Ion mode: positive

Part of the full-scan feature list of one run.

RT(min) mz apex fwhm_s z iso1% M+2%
2.61 369.103 2.8e1 4 - - -
2.65 169.052 3.7e1 2 - - -
2.65 158.006 2.4e1 6 - - -
2.66 370.000 5.0e1 4 - - -
2.66 157.135 2.7e1 3 - - -
2.66 370.996 1.8e1 4 - - -
2.66 137.027 1.8e1 3 - - -
2.67 195.124 3.4e1 3 - - -
2.69 186.951 1.7e1 3 - - -
2.71 141.957 3.6e1 4 - - -
2.71 202.107 4.9e1 3 - - -
2.73 128.951 3.7e1 7 - - -
2.73 158.003 2.3e1 6 - - -
2.74 505.212 2.6e1 4 - - -
2.74 286.176 2.5e1 6 - - -
2.74 186.958 2.0e1 5 - - -
2.76 279.135 6.4e1 3 - - -
2.76 280.143 1.8e1 2 - - -
2.77 171.029 3.9e1 4 - - -
2.77 246.147 5.0e1 4 - - -
2.77 516.224 4.8e1 7 - - -
2.77 247.123 1.8e1 5 - - -
2.78 309.093 1.7e1 4 - - -
2.78 111.023 1.6e1 9 - - -
2.79 260.161 8.1e1 3 - - -
2.79 322.212 2.8e1 3 - - -
2.83 141.960 4.2e1 24 - - -
2.85 128.950 3.2e1 7 - - -
2.85 204.139 2.1e1 4 - - -
2.87 132.104 4.2e1 4 - - -
2.87 157.999 2.4e1 12 - - -
2.88 158.004 3.0e1 6 - - -
2.88 143.119 2.5e1 3 - - -
2.90 231.171 7.3e1 2 - - -
2.91 363.166 3.7e1 2 - - -
2.92 360.209 3.7e1 3 - - -
2.92 179.123 1.6e1 4 - - -
2.93 247.131 4.3e1 3 - - -
2.93 135.102 4.1e1 3 - - -
2.93 335.119 7.2e1 3 - - -
2.93 229.154 4.5e1 4 - - -
2.93 351.068 1.9e1 4 - - -
2.95 141.961 3.3e1 6 - - -
2.97 158.963 7.9e1 57 - - -
2.97 359.217 2.3e1 3 - - -
2.98 358.198 2.0e1 3 - - -
2.99 374.298 3.3e1 2 - - -
3.01 128.953 4.3e1 17 - - -
3.03 146.062 2.9e1 3 - - -
3.04 141.957 3.7e1 3 - - -
3.05 502.123 2.7e1 4 - - -
3.09 111.018 2.0e1 9 - - -
3.10 116.073 2.0e1 4 - - -
3.12 116.071 1.9e1 4 - - -
3.13 348.170 2.5e1 3 - - -
3.14 379.146 2.8e1 4 - - -
3.17 141.963 3.6e1 4 - - -
3.17 111.021 2.7e1 26 - - -
3.20 141.959 4.0e1 17 - - -
3.21 146.061 3.9e1 3 - - -
3.21 206.103 7.3e1 3 - - -
3.21 190.082 2.9e1 3 - - -
3.23 483.051 5.4e1 3 - - -
3.23 231.065 2.8e1 3 - - -
3.24 207.066 4.2e1 3 - - -
3.24 376.172 3.2e1 3 - - -
3.25 267.136 6.9e1 3 - - -
3.25 302.124 2.4e1 4 - - -
3.25 158.081 1.8e1 2 - - -
3.26 743.198 2.4e1 5 - - -
3.26 295.162 2.1e1 4 - - -
3.27 186.959 2.4e1 13 - - -
3.28 727.202 4.5e1 3 - - -
3.28 482.117 1.9e1 5 - - -
3.29 728.190 1.8e1 4 - - -
3.30 288.205 1.8e1 4 - - -
3.32 295.124 4.4e1 3 - - -
3.32 375.229 1.8e1 4 - - -
3.33 171.068 3.6e1 3 - - -
3.34 419.117 2.5e1 4 - - -
3.34 169.050 1.8e1 4 - - -
3.35 209.155 3.2e1 3 - - -
3.35 227.170 2.9e1 3 - - -
3.37 263.141 3.5e1 3 - - -
3.37 222.118 1.8e1 4 - - -
3.37 563.122 2.1e1 5 - - -
3.37 582.160 2.0e1 4 - - -
3.38 141.961 4.7e1 8 - - -
3.38 114.094 2.8e1 3 - - -
3.39 102.014 1.6e1 4 - - -
3.40 128.953 4.8e1 35 - - -
3.42 551.916 6.6e1 3 3 75 -
3.42 743.201 3.1e1 7 1 32 -
3.42 158.001 2.7e1 4 - - -
3.43 147.044 5.0e1 4 1 18 -
3.45 130.967 4.5e1 19 - - -
3.45 141.956 4.0e1 4 - - -
3.45 382.179 2.7e1 3 - - -
3.47 113.965 5.9e1 63 - - -
3.48 316.222 4.7e1 3 - - -
